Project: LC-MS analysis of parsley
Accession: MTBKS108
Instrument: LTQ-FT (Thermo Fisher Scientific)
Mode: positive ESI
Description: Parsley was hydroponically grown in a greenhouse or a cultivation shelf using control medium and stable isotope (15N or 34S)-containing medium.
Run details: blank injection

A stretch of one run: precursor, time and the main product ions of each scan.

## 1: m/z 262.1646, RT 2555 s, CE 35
171.973	20.74
203.153	6.87
206.039	21.61
216.967	9.56
218.235	17.46
219.119	18.88
220.278	7.23
221.077	17.32
227.039	25.22
234.049	8.78
235.028	14.73
244.284	71.24
245.024	100.00
247.160	14.43

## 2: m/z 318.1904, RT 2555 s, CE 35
169.120	13.37
179.073	19.12
199.221	16.43
213.043	11.93
245.288	16.65
254.982	69.82
262.130	10.69
273.229	27.73
275.008	13.04
276.817	46.22
282.945	57.57
286.081	16.81
300.076	100.00
301.147	52.34

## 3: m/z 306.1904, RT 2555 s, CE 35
144.941	15.69
184.998	11.82
229.045	9.45
232.074	8.63
238.968	8.40
243.098	100.00
253.138	8.40
261.076	36.50
264.926	31.01
269.879	7.81
270.977	24.54
274.769	7.84
288.191	98.29
289.099	90.92

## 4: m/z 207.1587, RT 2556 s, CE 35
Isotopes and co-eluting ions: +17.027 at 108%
88.943	21.80
106.907	1.84
119.006	1.54
123.053	1.09
132.941	45.46
145.069	30.81
151.070	100.00
161.106	3.14
163.200	1.08
179.082	1.91
183.892	1.12
189.165	6.33
190.874	1.21

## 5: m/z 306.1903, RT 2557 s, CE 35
122.885	8.16
183.140	11.22
187.222	8.98
225.113	14.40
243.008	66.31
253.293	8.03
260.113	42.07
261.020	85.30
264.847	44.04
271.014	11.22
279.860	8.78
282.849	9.31
288.225	96.73
289.101	100.00

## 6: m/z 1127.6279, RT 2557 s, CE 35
1066.626	100.00

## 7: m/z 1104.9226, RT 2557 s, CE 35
618.178	52.98
656.081	100.00

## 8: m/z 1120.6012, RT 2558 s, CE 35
730.138	80.96
878.092	93.26
878.823	44.41
989.804	100.00
1076.127	37.48

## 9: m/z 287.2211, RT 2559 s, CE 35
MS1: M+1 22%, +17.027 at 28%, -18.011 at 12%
124.940	18.36
145.185	9.70
156.984	8.83
158.983	10.59
163.126	20.65
174.930	46.17
177.124	11.24
188.999	16.72
213.117	28.44
225.157	41.09
226.966	17.69
241.081	12.89
245.965	20.98
269.036	100.00

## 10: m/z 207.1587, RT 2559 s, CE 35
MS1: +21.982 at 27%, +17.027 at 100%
88.994	24.02
100.920	2.33
107.017	1.54
116.945	1.32
122.870	4.19
133.064	54.54
145.097	33.47
146.956	1.60
149.097	2.36
150.967	100.00
161.022	1.96
165.061	1.38
165.985	1.82
189.125	7.25

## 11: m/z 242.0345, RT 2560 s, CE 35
81.042	14.04
123.048	19.03
135.157	22.12
148.123	18.84
148.975	17.13
171.125	14.12
197.020	18.04
200.847	93.60
205.035	48.00
206.255	13.65
209.261	25.61
223.280	41.99
224.101	100.00
225.100	24.87

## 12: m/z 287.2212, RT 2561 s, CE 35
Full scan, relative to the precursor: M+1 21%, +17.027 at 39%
160.904	10.97
174.987	42.70
186.964	10.48
189.115	14.10
197.055	8.53
198.955	23.30
222.826	12.57
224.860	33.84
229.248	13.95
244.817	12.16
245.923	36.87
254.910	9.69
269.100	100.00
270.192	23.18

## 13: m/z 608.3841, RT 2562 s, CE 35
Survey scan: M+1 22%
221.097	1.46
265.230	1.49
309.030	2.15
353.050	2.65
441.283	1.72
485.024	1.35
503.269	2.55
547.094	3.27
573.113	2.06
589.879	1.19
591.344	100.00

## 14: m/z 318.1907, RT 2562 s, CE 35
137.089	8.98
141.120	10.81
198.971	10.83
254.988	55.47
259.115	13.73
262.164	9.05
269.845	8.48
272.025	32.18
273.003	46.17
276.191	11.30
276.882	21.04
283.122	10.10
300.081	100.00
300.995	64.06

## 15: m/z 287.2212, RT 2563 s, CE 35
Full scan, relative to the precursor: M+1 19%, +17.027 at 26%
124.959	7.19
163.160	10.17
174.996	57.67
211.127	11.80
213.156	7.09
222.986	21.07
227.762	8.72
240.999	8.61
245.859	8.51
251.189	17.54
255.080	10.00
258.304	7.38
269.103	100.00
269.960	9.06

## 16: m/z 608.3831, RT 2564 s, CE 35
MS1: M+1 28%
177.058	2.23
220.881	1.27
265.170	1.74
309.167	2.96
353.188	2.62
397.082	1.90
503.432	1.50
547.271	3.46
591.189	100.00

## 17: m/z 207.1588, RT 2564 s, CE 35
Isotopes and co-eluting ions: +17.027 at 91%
88.961	26.00
101.004	3.05
107.000	1.44
119.082	1.43
123.068	1.76
132.930	41.16
145.066	28.83
146.977	2.06
150.962	100.00
161.082	1.29
165.889	3.67
189.116	8.58

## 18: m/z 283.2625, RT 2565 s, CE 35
94.980	17.59
108.969	15.67
121.060	7.81
123.069	10.14
135.031	11.60
149.100	20.48
151.112	13.23
163.171	7.20
177.133	7.91
225.136	7.96
237.115	9.08
241.140	6.77
247.171	32.35
265.229	100.00

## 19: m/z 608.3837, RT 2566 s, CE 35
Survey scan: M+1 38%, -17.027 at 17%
221.130	1.84
265.244	1.34
309.158	2.16
353.033	2.37
371.372	1.42
397.283	1.16
503.305	1.04
573.194	1.31
591.211	100.00

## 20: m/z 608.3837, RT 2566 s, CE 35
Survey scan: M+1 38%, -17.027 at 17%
239.008	2.45
265.023	2.08
309.247	2.87
354.297	3.81
355.152	2.40
441.899	6.49
458.933	1.66
486.184	1.04
548.219	3.18
571.166	1.02
573.439	1.27
590.859	5.05
592.256	100.00
593.219	4.07

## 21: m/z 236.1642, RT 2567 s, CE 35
151.057	10.49
166.030	100.00
180.123	2.90
218.152	1.36
221.155	3.85

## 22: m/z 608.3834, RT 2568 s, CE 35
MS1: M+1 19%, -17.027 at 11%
221.054	2.45
265.905	1.02
310.102	1.46
398.322	3.01
485.934	3.16
504.051	1.38
548.266	1.65
572.729	1.16
591.187	4.76
592.249	100.00
593.308	2.97

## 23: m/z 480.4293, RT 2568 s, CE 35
309.187	19.30
320.258	21.33
351.805	19.19
358.900	100.00
389.883	51.61
398.383	55.57
427.185	19.29
436.227	98.44
444.515	69.14
445.389	38.40
453.207	45.85
457.964	45.65
461.874	37.55

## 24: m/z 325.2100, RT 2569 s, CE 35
212.097	1.37
213.109	3.48
268.187	38.77
269.150	100.00
278.941	4.53
280.086	2.26
283.003	1.65
289.778	1.28
307.017	5.03

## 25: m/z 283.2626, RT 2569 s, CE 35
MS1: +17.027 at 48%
94.937	20.29
97.034	6.48
108.985	15.56
121.008	9.40
123.077	6.60
135.082	7.68
149.101	13.26
151.049	6.71
225.142	5.35
241.299	9.16
242.048	11.04
247.304	42.46
265.242	100.00
267.127	6.28

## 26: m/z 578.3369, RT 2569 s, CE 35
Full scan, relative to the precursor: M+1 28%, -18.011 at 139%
177.993	1.87
190.996	2.66
221.090	2.53
366.842	4.01
411.445	1.97
455.358	2.86
459.118	2.28
499.296	2.26
513.860	2.95
515.616	2.56
543.208	6.96
555.488	3.22
560.139	12.78
561.133	100.00

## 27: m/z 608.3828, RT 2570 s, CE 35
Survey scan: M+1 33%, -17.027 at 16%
264.884	1.10
266.042	2.43
354.327	3.13
397.259	1.07
398.349	1.73
441.227	1.57
442.214	1.45
504.303	1.04
527.357	1.49
573.216	1.02
592.217	100.00
593.438	2.08

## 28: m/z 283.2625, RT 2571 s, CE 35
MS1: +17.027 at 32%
95.065	13.90
109.121	12.51
123.094	9.25
135.095	13.59
137.088	7.13
148.987	8.91
163.078	12.50
165.104	6.93
224.974	8.09
236.896	6.99
242.107	7.92
247.297	40.50
265.176	100.00
266.822	12.18

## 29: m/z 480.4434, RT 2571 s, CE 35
295.839	55.26
338.048	37.75
347.886	37.75
365.402	49.40
375.937	36.37
377.228	72.31
392.826	56.91
405.352	67.57
406.818	49.10
420.188	66.31
434.289	41.83
461.251	54.74
461.899	100.00
463.473	59.31

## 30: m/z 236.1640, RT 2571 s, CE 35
122.110	1.11
151.056	9.08
165.989	100.00
179.075	1.23
180.113	2.92
217.938	1.75
219.004	1.25
221.170	3.21

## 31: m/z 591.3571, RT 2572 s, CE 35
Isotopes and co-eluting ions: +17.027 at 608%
239.290	61.67
265.072	51.42
266.966	51.86
309.154	62.40
327.123	29.32
353.183	57.37
371.267	61.28
397.002	100.00
544.990	33.64
547.474	57.03
556.877	49.39
571.303	91.99
573.133	96.34
575.349	38.72

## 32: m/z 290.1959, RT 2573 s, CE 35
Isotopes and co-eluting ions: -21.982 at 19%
112.915	3.16
114.907	2.95
169.093	17.47
185.008	5.72
226.824	34.45
231.043	3.80
243.250	3.70
245.188	9.37
254.145	6.57
255.065	7.64
256.836	4.02
271.150	2.84
272.259	39.31
273.028	100.00

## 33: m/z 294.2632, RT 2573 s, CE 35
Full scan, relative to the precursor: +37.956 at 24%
172.864	1.58
230.862	3.93
234.968	1.17
238.073	1.14
248.987	100.00
253.021	2.57
259.132	1.01
276.142	7.07
277.097	3.17

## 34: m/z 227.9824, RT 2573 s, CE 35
109.062	2.37
165.136	1.07
166.054	1.61
169.078	2.38
170.055	2.77
182.073	2.08
182.963	1.03
186.887	100.00
191.203	2.43
193.236	1.46
199.965	1.09
209.115	10.47
210.058	10.31
210.851	2.38

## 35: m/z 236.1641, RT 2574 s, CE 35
151.049	7.75
165.989	100.00
180.110	3.09
218.213	2.01
221.031	3.53

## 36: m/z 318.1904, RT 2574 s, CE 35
123.068	20.51
172.011	16.22
179.127	14.50
255.098	42.36
259.113	17.64
262.221	47.31
273.022	39.28
275.013	15.89
276.945	33.08
281.267	14.93
283.121	15.98
286.774	25.59
299.884	93.12
300.973	100.00

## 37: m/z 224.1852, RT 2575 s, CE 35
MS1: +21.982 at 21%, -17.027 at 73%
165.046	1.58
182.885	63.28
200.854	4.39
206.140	5.02
207.138	100.00
208.085	5.54
212.260	1.16

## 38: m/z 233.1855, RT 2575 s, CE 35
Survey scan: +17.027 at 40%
188.054	100.00
191.809	11.81
209.872	2.07
214.978	4.60
215.981	1.05
217.897	1.61

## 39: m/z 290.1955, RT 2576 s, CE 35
169.012	12.87
178.111	2.28
185.141	2.75
193.089	2.67
211.195	2.46
226.193	7.23
227.044	34.33
236.980	3.72
244.952	15.60
248.156	2.46
249.031	6.31
254.102	2.49
255.133	6.77
273.091	100.00

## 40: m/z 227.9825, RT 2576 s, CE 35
123.156	1.36
169.003	2.09
170.155	2.33
181.905	2.59
186.974	100.00
191.154	1.16
193.105	1.26
207.226	1.08
208.968	7.82
209.948	10.38
211.125	2.09

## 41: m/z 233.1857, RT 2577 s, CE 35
170.036	1.05
188.026	100.00
191.823	7.18
209.919	1.01
215.135	2.85

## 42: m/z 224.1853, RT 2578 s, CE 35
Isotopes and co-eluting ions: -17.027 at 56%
164.995	2.70
177.966	2.47
182.922	92.24
196.021	1.43
200.779	6.52
207.044	100.00
208.091	13.23

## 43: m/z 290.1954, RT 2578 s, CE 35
151.018	1.34
169.098	8.67
172.004	1.21
184.892	3.36
191.932	1.48
226.025	4.75
226.845	25.54
229.911	1.44
245.261	3.18
249.160	2.94
254.157	1.33
272.836	100.00

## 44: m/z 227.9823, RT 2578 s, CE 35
121.080	1.63
169.055	7.17
170.023	3.00
170.888	1.63
181.954	2.41
185.097	1.62
186.855	100.00
191.185	3.85
193.159	1.57
198.949	1.88
199.990	1.98
209.073	9.91
209.883	13.66
211.069	5.48

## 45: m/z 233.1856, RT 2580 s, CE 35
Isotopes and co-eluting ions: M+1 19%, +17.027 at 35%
170.103	1.26
188.006	100.00
214.990	1.77

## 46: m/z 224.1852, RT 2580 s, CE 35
165.108	2.62
177.084	1.68
177.981	1.79
182.884	79.05
200.888	3.64
206.158	6.31
207.029	100.00
208.006	7.68

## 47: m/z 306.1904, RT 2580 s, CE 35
149.167	6.74
168.968	6.97
169.977	8.95
232.212	11.05
243.116	36.57
260.233	27.37
261.107	27.78
264.902	27.69
270.112	9.16
271.051	7.90
275.296	28.74
284.700	11.87
288.088	73.19
288.909	100.00

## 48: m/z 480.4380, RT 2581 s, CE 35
184.998	40.14
210.236	54.39
283.172	13.12
285.226	18.26
291.245	23.75
390.940	46.80
392.824	30.49
395.081	16.93
398.928	74.07
416.134	21.20
431.215	29.05
434.262	42.70
462.375	100.00
463.408	31.05

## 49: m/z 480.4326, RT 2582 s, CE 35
146.084	20.13
176.132	12.10
327.016	11.61
397.763	19.58
417.225	21.03
418.407	16.80
420.095	20.18
434.102	40.58
439.847	26.22
443.954	40.23
445.213	25.39
457.220	29.39
461.757	74.41
462.529	100.00

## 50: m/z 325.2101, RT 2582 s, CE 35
212.053	2.35
213.154	1.95
268.116	36.57
269.146	100.00
278.897	6.38
279.905	1.68
282.834	1.13
283.905	2.22
307.061	5.23

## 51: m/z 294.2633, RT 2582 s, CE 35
101.037	1.60
173.086	1.08
217.148	1.03
249.037	100.00
252.819	5.79
253.952	1.31
275.949	5.72
276.865	3.88

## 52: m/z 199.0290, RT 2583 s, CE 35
68.999	48.29
80.984	49.17
82.974	100.00
93.050	61.62
94.938	49.02
97.074	99.80
99.979	42.94
107.040	60.45
110.890	73.58
121.078	48.63
128.033	31.96
157.820	55.76
163.131	33.40
181.132	41.09

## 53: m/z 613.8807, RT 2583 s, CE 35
268.849	21.44
342.042	16.67
345.185	18.64
355.184	13.84
520.022	10.97
526.350	9.05
546.118	15.58
567.825	37.79
569.238	19.59
577.906	29.49
595.377	55.47
596.482	100.00

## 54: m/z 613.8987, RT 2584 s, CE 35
310.854	52.64
356.019	25.63
358.181	31.32
483.288	28.61
505.573	20.21
525.711	39.53
532.242	27.69
542.947	36.79
560.320	78.52
572.415	28.81
590.442	100.00
591.300	42.46
595.089	20.21
596.375	21.53

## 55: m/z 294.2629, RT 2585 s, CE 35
207.216	1.30
220.990	1.07
230.830	1.60
249.048	100.00
252.954	3.97
276.117	8.13

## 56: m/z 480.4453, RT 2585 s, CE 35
202.804	21.47
210.010	16.15
282.307	15.03
351.263	39.65
392.858	14.32
399.223	22.96
413.240	13.46
417.147	14.33
418.149	15.91
426.846	12.51
439.005	34.03
443.961	55.42
462.016	100.00
463.819	48.14

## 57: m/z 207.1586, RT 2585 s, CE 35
88.951	20.18
101.015	2.17
106.947	1.97
117.001	2.74
119.025	3.56
133.051	49.63
145.052	37.16
150.999	100.00
161.178	1.27
165.972	2.43
171.016	1.13
179.100	1.96
189.078	9.48

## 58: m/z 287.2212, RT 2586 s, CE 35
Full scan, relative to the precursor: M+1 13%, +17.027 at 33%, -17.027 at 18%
124.999	15.33
172.931	17.57
174.930	39.97
197.096	33.94
199.135	31.30
213.106	13.59
224.769	47.61
231.173	25.10
241.036	31.18
242.280	13.54
246.208	26.07
251.155	21.48
263.999	13.21
269.193	100.00

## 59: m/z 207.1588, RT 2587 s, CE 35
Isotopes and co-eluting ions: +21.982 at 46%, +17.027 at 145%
88.960	19.82
101.005	1.79
122.972	1.47
132.961	56.88
144.970	34.38
147.165	1.00
150.968	100.00
163.093	1.02
165.176	1.76
165.947	2.51
189.113	10.19
191.035	1.62

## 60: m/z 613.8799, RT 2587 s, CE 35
289.225	22.34
315.160	38.21
453.293	28.32
455.454	31.42
476.813	75.54
488.217	23.47
515.166	26.90
526.111	26.76
528.614	20.20
563.888	76.76
568.499	53.86
583.449	100.00
595.526	89.60
596.181	21.79
